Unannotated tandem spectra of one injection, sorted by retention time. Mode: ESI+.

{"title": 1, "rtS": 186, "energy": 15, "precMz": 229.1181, "msms": [[105.0712, 26], [115.0470, 68], [115.0555, 60], [118.0648, 30], [122.0840, 26], [123.0577, 100], [124.9127, 30], [127.0517, 49], [129.0665, 51], [129.0723, 98], [130.9104, 26], [130.9238, 65], [131.0100, 82], [141.0576, 26], [145.0504, 49], [154.0772, 46], [159.0778, 86], [159.9815, 32], [163.0410, 28], [165.9613, 51], [168.9242, 42], [169.0660, 26], [171.0848, 28], [173.0743, 26], [185.0773, 56], [185.2230, 56], [187.0480, 33], [191.9900, 28], [195.0863, 75], [199.0702, 53], [200.0722, 40], [202.0875, 33], [204.0831, 68], [211.0542, 39], [216.0782, 26], [216.9937, 30]]}

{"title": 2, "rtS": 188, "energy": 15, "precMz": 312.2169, "msms": [[105.0686, 46], [106.8801, 50], [107.0508, 46], [116.0290, 50], [123.0450, 48], [127.0540, 52], [131.0490, 90], [137.0231, 44], [143.0500, 62], [144.0615, 78], [149.0273, 44], [149.9863, 46], [154.9790, 54], [168.0719, 61], [175.1133, 50], [179.0050, 48], [179.0400, 46], [190.0733, 56], [191.0352, 64], [198.0897, 62], [204.0899, 48], [207.0811, 62], [212.0047, 82], [212.1161, 48], [215.0002, 50], [233.9651, 52], [255.1117, 82], [269.1515, 46], [271.1663, 56], [276.2260, 50], [279.0968, 64], [280.1064, 52], [284.0906, 52], [286.1523, 100], [297.1209, 82], [312.2137, 86]]}

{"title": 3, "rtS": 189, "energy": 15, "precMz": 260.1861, "msms": [[105.0684, 54], [110.9950, 56], [121.0101, 56], [129.0673, 93], [130.0699, 48], [130.9076, 68], [131.9175, 61], [132.0515, 56], [132.9042, 73], [133.0653, 56], [134.0557, 57], [134.0608, 74], [136.9307, 46], [139.0558, 56], [141.0713, 85], [146.0645, 73], [149.1152, 100], [150.9173, 51], [151.0408, 46], [151.9199, 76], [156.1356, 54], [157.9769, 63], [160.0397, 54], [160.0778, 54], [167.0744, 51], [178.0227, 76], [188.0858, 66], [195.0775, 88], [200.0668, 85], [201.0691, 61], [203.1104, 68], [204.0675, 88], [213.0555, 49], [222.1113, 54], [232.1035, 49], [238.9962, 71]]}

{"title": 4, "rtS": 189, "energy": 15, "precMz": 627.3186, "msms": [[105.0690, 3], [112.0792, 3], [133.0653, 4], [147.0412, 3], [147.0465, 6], [152.1065, 5], [159.0421, 2], [171.0430, 7], [189.0554, 47], [190.0526, 5], [190.0581, 6], [191.0564, 2], [245.1087, 3], [253.0766, 3], [260.0621, 3], [274.1437, 100], [275.1461, 22], [276.1505, 3], [301.0914, 2], [450.1752, 28], [451.1747, 10], [451.1877, 6], [535.6530, 3], [569.3153, 5], [598.5457, 3], [627.3229, 10]]}

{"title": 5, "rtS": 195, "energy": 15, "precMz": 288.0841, "msms": [[102.0944, 100], [105.0696, 75], [115.9795, 56], [116.9347, 96], [117.0602, 44], [119.0499, 59], [123.0808, 63], [128.0640, 75], [129.0723, 46], [135.0262, 87], [147.0436, 44], [155.0517, 52], [163.0563, 58], [165.0199, 46], [167.0857, 87], [180.0988, 67], [181.0759, 63], [182.0811, 60], [184.0786, 56], [184.9306, 56], [187.0424, 71], [197.0483, 44], [198.2002, 46], [201.0537, 58], [201.1087, 69], [204.1082, 88], [208.0772, 46], [220.0314, 46], [227.1358, 44], [227.1787, 44], [229.8747, 53], [232.0909, 48], [272.0237, 65], [272.0930, 44], [276.2107, 83], [279.1491, 48]]}

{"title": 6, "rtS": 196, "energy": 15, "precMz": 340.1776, "msms": [[100.0387, 38], [125.0446, 49], [130.0649, 53], [135.1170, 72], [139.0787, 38], [149.0811, 53], [152.0950, 100], [152.9968, 42], [156.0421, 38], [159.0184, 49], [167.1191, 57], [168.1194, 49], [183.0637, 38], [185.1759, 42], [189.0179, 38], [192.0637, 43], [193.0653, 45], [195.0733, 92], [198.0244, 83], [208.0504, 38], [218.0726, 53], [219.9393, 40], [229.0139, 53], [229.1261, 43], [232.9935, 81], [236.7804, 47], [238.0947, 45], [247.8913, 43], [255.1828, 72], [264.0626, 39], [274.1078, 43], [280.0970, 47], [282.0779, 66], [300.9851, 49], [323.1418, 85], [340.1781, 57]]}

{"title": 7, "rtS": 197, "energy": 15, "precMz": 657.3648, "msms": [[122.0614, 1], [251.1757, 1], [271.1531, 1], [273.0050, 1], [285.0442, 1], [406.0634, 1], [427.3563, 1], [449.2132, 1], [461.8559, 1], [471.2754, 1], [483.6704, 1], [485.8913, 1], [512.1229, 1], [518.6243, 1], [537.4577, 1], [538.1152, 1], [551.7793, 1], [610.5995, 1], [634.1371, 1], [652.2327, 1], [657.3658, 100]]}

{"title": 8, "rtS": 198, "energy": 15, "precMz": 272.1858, "msms": [[107.0518, 35], [109.9660, 31], [111.0803, 56], [112.9582, 46], [130.0675, 28], [130.0791, 31], [130.0950, 100], [131.0719, 49], [133.1034, 49], [143.0825, 35], [148.0843, 51], [148.9191, 29], [149.0255, 37], [149.9042, 35], [150.0910, 40], [155.0846, 37], [156.0106, 41], [156.8878, 33], [158.9868, 37], [159.0642, 29], [166.0057, 60], [167.0836, 46], [168.0647, 32], [169.1026, 35], [170.0621, 41], [187.0412, 41], [191.9401, 36], [196.0770, 32], [198.0270, 47], [199.0082, 59], [201.0567, 28], [228.0449, 38], [232.1002, 33], [257.1159, 33], [272.1823, 100], [272.1884, 51]]}

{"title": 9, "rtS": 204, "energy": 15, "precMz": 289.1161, "msms": [[111.1058, 18], [115.0542, 73], [132.0592, 19], [143.0848, 19], [147.0125, 23], [147.9960, 26], [153.0182, 18], [155.1862, 26], [158.0604, 27], [161.0201, 19], [168.9602, 18], [171.0446, 25], [177.1583, 22], [177.9975, 20], [187.9523, 18], [187.9613, 18], [189.0445, 18], [194.0165, 20], [199.1040, 30], [202.0863, 23], [202.9923, 25], [203.0738, 100], [203.8120, 18], [204.0540, 18], [211.1479, 18], [213.1723, 26], [218.2194, 21], [224.0190, 29], [224.8234, 26], [230.1036, 19], [230.8672, 22], [246.2783, 18], [247.0599, 22], [261.9187, 18], [277.7241, 35], [289.1188, 96]]}

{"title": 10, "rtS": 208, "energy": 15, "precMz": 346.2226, "msms": [[121.1031, 43], [122.1040, 17], [126.0954, 11], [133.8478, 11], [139.1122, 100], [140.1161, 20], [144.0990, 13], [144.1028, 30], [149.0960, 9], [152.8969, 9], [162.1147, 15], [167.0145, 11], [167.9344, 9], [184.0038, 9], [185.1179, 59], [186.0243, 12], [186.0426, 10], [186.9944, 23], [195.8615, 13], [198.0896, 11], [198.1817, 22], [199.1131, 12], [202.0174, 48], [204.0626, 9], [206.0835, 10], [221.0373, 17], [226.0810, 9], [228.8864, 9], [239.0811, 13], [241.1420, 32], [249.0469, 10], [265.9824, 14], [282.8093, 11], [332.7356, 9], [346.2200, 59], [346.2274, 61]]}

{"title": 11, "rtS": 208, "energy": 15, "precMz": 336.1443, "msms": [[103.0560, 2], [105.0704, 4], [119.0495, 5], [125.0232, 100], [129.0702, 2], [137.0604, 2], [138.9744, 2], [144.1042, 7], [147.0410, 3], [147.0623, 2], [161.0580, 3], [162.1212, 3], [169.0887, 2], [175.0349, 4], [175.0413, 26], [176.0446, 5], [177.0523, 3], [180.9918, 2], [193.0517, 14], [194.0558, 3], [195.0688, 4], [196.1078, 3], [203.0384, 2], [205.0357, 3], [209.0409, 2], [209.0458, 2], [219.0706, 3], [226.1030, 3], [275.0947, 2], [277.0684, 7], [298.0185, 3], [309.3601, 2], [313.3556, 4], [320.1661, 3], [336.1402, 3], [336.1485, 3]]}

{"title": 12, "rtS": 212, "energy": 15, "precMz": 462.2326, "msms": [[111.1102, 5], [122.9227, 5], [137.9639, 4], [161.9607, 4], [167.0720, 4], [186.0557, 4], [203.0738, 5], [218.0037, 4], [227.1283, 14], [244.0542, 6], [244.1697, 4], [247.0068, 5], [251.9348, 5], [254.0321, 5], [261.0569, 5], [286.2079, 5], [287.1273, 5], [287.1438, 5], [294.9750, 6], [296.0601, 4], [314.1355, 5], [320.1392, 8], [320.8688, 5], [325.1473, 5], [355.6886, 8], [359.7465, 5], [372.6947, 5], [376.6928, 5], [387.2577, 5], [391.1537, 4], [402.3426, 5], [406.4421, 6], [412.0023, 8], [451.3938, 4], [457.0253, 5], [462.2304, 100]]}

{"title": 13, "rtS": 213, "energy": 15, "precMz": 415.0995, "msms": [[120.0805, 69], [120.0842, 42], [123.0601, 31], [137.0576, 31], [149.0992, 29], [192.1005, 40], [193.0302, 32], [194.0962, 43], [200.8392, 69], [222.0082, 36], [222.0210, 31], [224.0863, 46], [235.0396, 42], [238.1665, 32], [238.9467, 39], [246.0092, 35], [249.8405, 44], [264.8123, 31], [271.2094, 29], [293.0699, 56], [302.1400, 31], [302.9607, 50], [322.9098, 44], [329.1187, 44], [329.2190, 29], [339.8313, 40], [340.1518, 32], [342.6859, 46], [343.7790, 29], [357.8146, 35], [367.1168, 100], [387.6983, 68], [394.2295, 32], [397.0918, 31], [411.0418, 39], [415.0975, 32]]}

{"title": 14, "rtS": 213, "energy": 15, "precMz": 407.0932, "msms": [[125.0250, 39], [125.0384, 39], [126.0249, 35], [127.9797, 34], [133.9809, 69], [149.0593, 34], [155.9997, 73], [159.0816, 35], [170.9899, 39], [175.8779, 37], [179.0423, 53], [186.0938, 46], [189.0895, 35], [191.0418, 35], [193.1277, 37], [197.0950, 38], [203.1185, 49], [207.0338, 39], [208.0078, 35], [209.0081, 65], [213.0881, 52], [216.0814, 67], [225.0452, 98], [231.0643, 67], [231.0981, 54], [231.8970, 37], [232.1068, 49], [233.1154, 100], [235.1701, 48], [242.9554, 44], [254.1250, 52], [268.0895, 63], [271.0001, 35], [278.9446, 35], [314.1448, 35], [324.9725, 37]]}

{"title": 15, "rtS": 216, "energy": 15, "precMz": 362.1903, "msms": [[105.0718, 8], [107.0867, 13], [120.0775, 8], [139.9731, 8], [145.0984, 17], [145.9839, 15], [185.0948, 8], [190.9482, 9], [197.0820, 11], [200.0809, 13], [208.0078, 8], [210.0222, 44], [210.0647, 8], [218.8112, 9], [221.1138, 14], [225.0446, 17], [225.0544, 16], [227.0698, 11], [230.1167, 8], [235.9163, 14], [239.0528, 27], [240.0326, 11], [243.0161, 17], [244.1040, 11], [248.9527, 13], [255.0665, 19], [257.9894, 11], [260.9854, 9], [261.0453, 9], [267.0540, 9], [283.0394, 28], [284.0451, 32], [289.0142, 22], [326.1963, 12], [328.1451, 8], [362.1900, 100]]}

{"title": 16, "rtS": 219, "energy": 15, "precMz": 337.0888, "msms": [[103.0536, 46], [119.0847, 75], [146.0989, 90], [147.0425, 35], [151.0753, 42], [151.9118, 37], [157.0621, 67], [162.0565, 31], [165.0933, 100], [170.0609, 33], [170.0801, 75], [172.9906, 33], [199.9782, 33], [209.9889, 54], [210.0047, 39], [210.9687, 54], [217.0833, 33], [225.9978, 44], [231.0924, 39], [233.0167, 56], [241.0188, 31], [241.0830, 83], [248.9646, 35], [249.1224, 58], [253.0149, 52], [259.0771, 46], [262.1871, 62], [287.0557, 69], [291.0524, 35], [294.1411, 50], [309.1064, 50], [315.0548, 73], [323.0355, 42]]}

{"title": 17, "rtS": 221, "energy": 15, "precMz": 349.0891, "msms": [[113.0840, 41], [120.0121, 50], [120.0295, 38], [124.8385, 50], [125.0238, 79], [125.1594, 49], [145.1192, 53], [151.0929, 100], [152.0199, 46], [152.8232, 65], [163.0521, 63], [170.0259, 62], [174.0680, 72], [174.9265, 38], [196.0280, 40], [205.9733, 41], [209.1124, 51], [215.0066, 43], [221.0827, 47], [228.8464, 41], [236.9263, 72], [244.7320, 76], [247.0837, 57], [268.9778, 44], [277.1044, 40], [286.0386, 46], [292.1130, 63], [311.7978, 43], [322.2549, 51], [323.3096, 47], [328.2126, 49], [328.9138, 53], [334.7515, 41], [335.1151, 43], [340.8997, 49], [346.8125, 50]]}

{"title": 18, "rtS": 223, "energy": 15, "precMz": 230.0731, "msms": [[117.0562, 79], [125.9382, 29], [128.0632, 90], [129.0630, 41], [132.9027, 24], [136.0405, 20], [142.0774, 100], [143.0873, 76], [145.0995, 27], [148.0750, 20], [149.9759, 35], [156.0804, 23], [157.1032, 39], [161.9965, 44], [167.0772, 38], [167.1309, 30], [169.0496, 66], [169.0855, 28], [170.0694, 28], [171.1013, 24], [172.0482, 24], [173.9777, 25], [174.1299, 41], [175.0750, 70], [178.9743, 34], [181.0534, 37], [181.0656, 27], [182.0438, 37], [184.0770, 31], [185.0947, 79], [188.1073, 35], [189.0653, 27], [195.1021, 45], [203.1088, 28], [207.9766, 32]]}

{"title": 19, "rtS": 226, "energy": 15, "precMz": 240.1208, "msms": [[109.1012, 68], [115.0560, 81], [117.0728, 55], [119.0833, 54], [129.0004, 51], [129.0683, 48], [133.0713, 52], [133.8749, 97], [134.9009, 45], [140.0521, 77], [142.0738, 48], [144.0804, 90], [149.9107, 100], [150.1865, 48], [151.9236, 48], [152.0974, 61], [157.0741, 48], [158.8968, 90], [159.0625, 48], [162.0543, 61], [167.9196, 81], [172.0818, 45], [176.9931, 52], [178.1121, 61], [179.0547, 45], [190.0648, 61], [191.0313, 52], [196.0801, 48], [197.1126, 87], [211.0739, 48], [215.1667, 87], [234.0955, 74]]}

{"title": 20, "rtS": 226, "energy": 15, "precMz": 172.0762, "msms": [[107.0253, 83], [107.9510, 71], [112.9562, 96], [121.9969, 100], [128.0543, 96], [130.0239, 58], [151.0769, 100], [152.0641, 67]]}

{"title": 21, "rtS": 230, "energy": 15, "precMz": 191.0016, "msms": [[105.0690, 51], [106.0657, 58], [110.9744, 100], [115.0518, 48], [120.0799, 84], [129.0717, 58], [132.0893, 85], [135.0464, 61], [135.0819, 58], [138.0631, 61], [147.0733, 61], [152.0634, 48], [153.0697, 63], [154.0514, 73], [162.0554, 79], [163.1096, 64], [176.0838, 45]]}

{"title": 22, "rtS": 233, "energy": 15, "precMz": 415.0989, "msms": [[120.0921, 16], [133.0663, 23], [143.0166, 15], [169.1003, 30], [171.1213, 17], [179.0429, 15], [183.0423, 15], [199.0224, 63], [207.9885, 21], [222.1178, 28], [238.9743, 19], [239.0614, 49], [239.0700, 100], [239.0847, 32], [253.1949, 18], [255.0072, 20], [255.8665, 22], [278.9739, 19], [292.8322, 15], [298.9961, 24], [314.9257, 26], [319.2917, 23], [324.2927, 29], [331.3202, 26], [332.7299, 16], [341.0698, 15], [346.3904, 25], [347.7751, 21], [348.3998, 19], [350.7859, 26], [378.9272, 15], [382.2070, 25], [384.9481, 15], [390.7697, 17], [401.1807, 15], [407.9900, 15]]}

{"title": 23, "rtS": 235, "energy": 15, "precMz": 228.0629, "msms": [[115.0536, 47], [117.0577, 51], [123.0414, 37], [128.0613, 35], [131.0858, 68], [132.9025, 77], [142.0774, 70], [144.0820, 72], [144.0929, 56], [145.0641, 100], [147.9142, 58], [149.9068, 35], [151.9124, 63], [153.0177, 40], [167.0579, 96], [179.1088, 37], [192.9254, 54]]}

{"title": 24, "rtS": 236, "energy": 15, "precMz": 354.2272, "msms": [[103.0559, 33], [105.0670, 82], [105.0710, 100], [107.9629, 32], [108.0840, 35], [121.0650, 29], [125.0909, 35], [129.9891, 32], [133.0995, 76], [144.1049, 57], [157.0979, 40], [161.1105, 33], [173.0422, 32], [181.0857, 59], [189.2379, 72], [206.0707, 38], [226.7814, 49], [233.0502, 36], [234.2980, 62], [242.0907, 30], [265.0500, 30], [275.0250, 42], [280.3517, 35], [283.0903, 50], [283.9494, 62], [285.0170, 32], [288.3302, 46], [291.0614, 53], [299.8621, 38], [300.0722, 39], [302.1562, 38], [310.2949, 47], [317.9395, 44], [318.8065, 29], [332.3164, 32], [347.3544, 30]]}

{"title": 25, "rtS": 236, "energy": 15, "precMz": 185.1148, "msms": [[108.0800, 100], [127.0553, 71], [130.0075, 47], [141.0723, 53], [155.0580, 60]]}

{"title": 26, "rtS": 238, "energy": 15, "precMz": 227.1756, "msms": [[106.0016, 35], [115.0568, 39], [117.0691, 39], [132.9043, 100], [141.1307, 39], [148.0852, 53], [149.9037, 45], [150.0546, 45], [167.9145, 37], [181.0357, 37], [185.0585, 33], [185.0664, 39], [187.9943, 39], [190.9302, 71], [205.0164, 37], [206.9879, 37], [209.9366, 33], [210.8793, 71], [212.0705, 35], [213.0841, 67]]}

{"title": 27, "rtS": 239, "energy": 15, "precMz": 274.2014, "msms": [[105.0313, 39], [105.0357, 57], [107.0239, 55], [119.0498, 52], [124.0777, 44], [126.9680, 21], [128.0607, 83], [130.0524, 26], [131.9162, 23], [132.0786, 24], [132.9043, 44], [133.9115, 26], [134.8946, 27], [137.0614, 32], [138.0838, 23], [142.0774, 26], [143.0873, 21], [145.0674, 40], [147.0118, 23], [147.0462, 31], [149.9069, 83], [149.9784, 27], [150.9799, 42], [151.9193, 57], [153.0186, 52], [154.0209, 26], [154.0675, 48], [161.9749, 27], [168.9269, 43], [170.0806, 48], [174.0790, 29], [193.9169, 24], [203.1011, 23], [214.0559, 30], [217.0786, 100], [232.8566, 27]]}

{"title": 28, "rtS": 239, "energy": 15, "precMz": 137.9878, "msms": [[115.0541, 100]]}

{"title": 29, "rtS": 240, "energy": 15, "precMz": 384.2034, "msms": [[118.0734, 10], [144.8259, 10], [158.0400, 13], [160.8870, 10], [164.9147, 10], [167.2096, 13], [191.0762, 10], [196.1178, 13], [200.1408, 19], [223.8803, 12], [236.2638, 14], [237.8752, 10], [242.2761, 19], [252.7959, 13], [257.8042, 10], [265.3071, 10], [268.0953, 14], [280.1548, 10], [283.2428, 10], [296.6960, 12], [303.9177, 17], [306.7799, 15], [306.8018, 13], [311.7863, 12], [326.3510, 19], [329.7508, 17], [338.3722, 11], [340.0837, 16], [348.2389, 20], [349.9295, 10], [353.1675, 14], [361.0919, 10], [366.7832, 12], [376.6751, 10], [384.2000, 100], [384.2087, 32]]}

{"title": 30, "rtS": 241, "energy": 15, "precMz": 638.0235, "msms": [[112.0855, 65], [116.0705, 46], [136.0382, 57], [145.0608, 50], [159.1132, 89], [167.0485, 64], [169.0969, 62], [175.1184, 64], [183.1495, 52], [214.0845, 34], [227.1105, 42], [244.0919, 53], [246.8255, 47], [259.1421, 46], [285.1528, 59], [294.0736, 34], [296.0835, 40], [303.1676, 52], [320.1415, 51], [338.1429, 46], [354.4369, 35], [374.9098, 45], [394.2041, 42], [407.4827, 38], [432.7922, 73], [437.2159, 46], [476.9223, 49], [486.3018, 41], [534.7624, 36], [543.3232, 100], [569.7966, 53], [577.4293, 53], [585.8120, 55], [610.5283, 61], [619.7400, 51], [620.3171, 42]]}

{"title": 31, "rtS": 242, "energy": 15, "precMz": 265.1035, "msms": [[105.0355, 62], [105.0685, 100], [128.0623, 79], [133.0985, 51], [133.9089, 45], [136.0501, 36], [136.9304, 69], [141.0684, 69], [142.0748, 30], [143.0823, 43], [144.0925, 36], [145.0114, 30], [151.0629, 53], [151.0763, 32], [151.9122, 51], [154.0681, 51], [156.8882, 34], [161.0616, 51], [174.0949, 32], [178.8640, 38], [178.9101, 45], [183.0778, 68], [183.0941, 43], [185.0957, 54], [197.1335, 36], [201.1626, 36], [221.1021, 38], [224.0798, 45], [225.0885, 34], [237.0778, 32], [239.1720, 54], [240.0855, 54], [241.0923, 53], [250.9684, 58], [252.9905, 45], [262.7397, 41]]}

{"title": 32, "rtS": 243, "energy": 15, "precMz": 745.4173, "msms": [[158.0712, 41], [203.9741, 45], [255.1138, 27], [310.0204, 39], [375.4252, 47], [393.1536, 41], [396.0540, 100], [396.4557, 33], [404.0709, 47], [408.2667, 33], [408.7343, 63], [433.2082, 47], [434.9202, 41], [438.0550, 27], [491.0477, 41], [502.1046, 33], [504.7205, 29], [531.6508, 37], [616.2065, 39], [616.9623, 47], [620.3475, 43], [647.5345, 78], [704.8619, 29], [745.4162, 48]]}

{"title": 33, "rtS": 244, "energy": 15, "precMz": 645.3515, "msms": [[129.8706, 8], [182.2356, 7], [190.9777, 8], [250.1998, 8], [261.9725, 7], [269.1082, 8], [287.9045, 7], [304.9510, 8], [318.9852, 9], [326.0318, 7], [340.2387, 12], [375.1452, 9], [396.3543, 8], [406.7859, 9], [434.0299, 7], [434.0699, 7], [450.2397, 7], [452.2589, 10], [460.8924, 7], [464.5245, 7], [464.9241, 9], [473.3089, 7], [480.4335, 8], [481.4343, 15], [483.8327, 10], [486.9432, 8], [491.2368, 10], [492.2614, 11], [496.8332, 7], [561.4069, 13], [573.1000, 8], [629.9892, 8], [630.9694, 7], [640.0126, 9], [640.2612, 11], [645.3513, 100]]}

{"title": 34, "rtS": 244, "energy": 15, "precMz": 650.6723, "msms": [[171.0819, 42], [194.0791, 47], [202.1226, 32], [363.3436, 37], [365.1693, 33], [413.1996, 27], [422.7383, 42], [424.6803, 71], [434.1970, 33], [439.2014, 29], [451.7114, 37], [475.6963, 48], [482.5771, 39], [495.0324, 27], [498.2740, 31], [545.4405, 28], [550.3892, 49], [564.4044, 29], [575.2244, 38], [580.6583, 27], [586.9879, 35], [611.7660, 50], [614.5613, 39], [618.0026, 41], [626.0336, 29], [628.3367, 43], [630.9913, 44], [635.9952, 55], [636.0092, 31], [636.3248, 49], [636.6665, 32], [638.9997, 58], [642.9708, 32], [645.0012, 37], [645.3328, 74], [650.6725, 100]]}

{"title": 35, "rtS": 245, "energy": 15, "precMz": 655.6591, "msms": [[230.7781, 35], [249.0917, 31], [329.9733, 38], [359.0890, 33], [372.1436, 26], [375.6974, 30], [395.0435, 34], [455.8259, 42], [488.3105, 26], [530.9284, 28], [531.6062, 62], [561.0399, 26], [565.2906, 37], [575.2611, 35], [581.6336, 41], [588.3016, 100], [614.6450, 33], [627.3185, 38], [629.9943, 28], [631.3177, 45], [631.6296, 52], [631.6575, 35], [636.9340, 29], [637.9789, 66], [639.6459, 30], [640.2625, 31], [640.3115, 46], [640.3310, 50], [645.6512, 35], [645.9883, 51], [646.3310, 57], [646.6641, 92], [648.7964, 31], [649.9998, 42], [650.8111, 38], [651.4932, 29]]}

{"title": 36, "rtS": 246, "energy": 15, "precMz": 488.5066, "msms": [[109.0637, 31], [115.0529, 36], [171.9915, 27], [175.1179, 37], [176.1062, 27], [176.9975, 34], [215.1027, 31], [217.9067, 26], [223.1478, 28], [226.1259, 29], [226.1358, 37], [227.0591, 28], [229.0269, 31], [237.1450, 26], [241.1161, 27], [255.0983, 40], [266.0730, 35], [276.1763, 29], [277.1100, 36], [279.1930, 26], [281.0954, 38], [295.1990, 29], [299.1964, 37], [313.1036, 50], [313.1597, 100], [315.1176, 37], [321.1087, 48], [364.3552, 27], [379.1730, 43], [389.2504, 29], [391.0548, 32], [397.6649, 32], [398.6984, 44], [400.1747, 34], [409.1368, 41], [429.7943, 35]]}

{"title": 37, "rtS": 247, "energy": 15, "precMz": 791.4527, "msms": [[205.0058, 11], [227.0596, 10], [278.0585, 12], [317.0342, 8], [325.0044, 9], [330.1454, 8], [357.0373, 8], [364.0546, 8], [365.1821, 7], [416.1649, 8], [439.1284, 12], [457.8304, 10], [459.9026, 7], [469.2755, 12], [479.0485, 29], [484.2631, 8], [521.0246, 8], [528.8577, 12], [581.3782, 20], [597.1727, 8], [604.1518, 20], [607.6382, 17], [626.9890, 8], [664.7654, 9], [677.4019, 12], [677.9075, 9], [682.5834, 18], [701.6780, 11], [715.0733, 7], [717.0147, 9], [740.4040, 10], [753.0978, 8], [773.2982, 7], [791.4564, 100]]}

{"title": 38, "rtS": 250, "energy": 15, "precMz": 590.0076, "msms": [[114.0901, 60], [120.0824, 43], [124.0739, 31], [126.0542, 41], [138.0893, 31], [159.1164, 43], [169.8907, 38], [175.1199, 73], [176.0691, 31], [181.0577, 56], [187.1086, 57], [190.0043, 32], [227.0571, 41], [228.1360, 44], [264.1707, 85], [276.0480, 43], [276.1631, 31], [279.0981, 36], [296.0830, 37], [333.0961, 30], [367.1057, 35], [390.7674, 49], [411.3474, 28], [416.2336, 30], [431.1140, 41], [436.2248, 35], [483.2979, 41], [485.0263, 42], [520.2468, 30], [521.3059, 41], [525.7894, 100], [538.0375, 36], [543.3195, 47], [571.0029, 30], [581.2695, 36], [582.5653, 41]]}

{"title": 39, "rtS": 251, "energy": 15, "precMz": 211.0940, "msms": [[112.8506, 33], [129.0699, 70], [131.0594, 35], [131.9611, 63], [136.0216, 42], [141.0684, 74], [151.9511, 37], [165.0200, 37], [165.0745, 100], [166.0140, 41], [166.1238, 42], [169.9227, 44], [198.1033, 74], [208.0608, 95]]}

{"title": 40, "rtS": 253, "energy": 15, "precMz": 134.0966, "msms": [[132.1915, 100]]}

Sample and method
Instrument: Waters SYNAPT G2-S
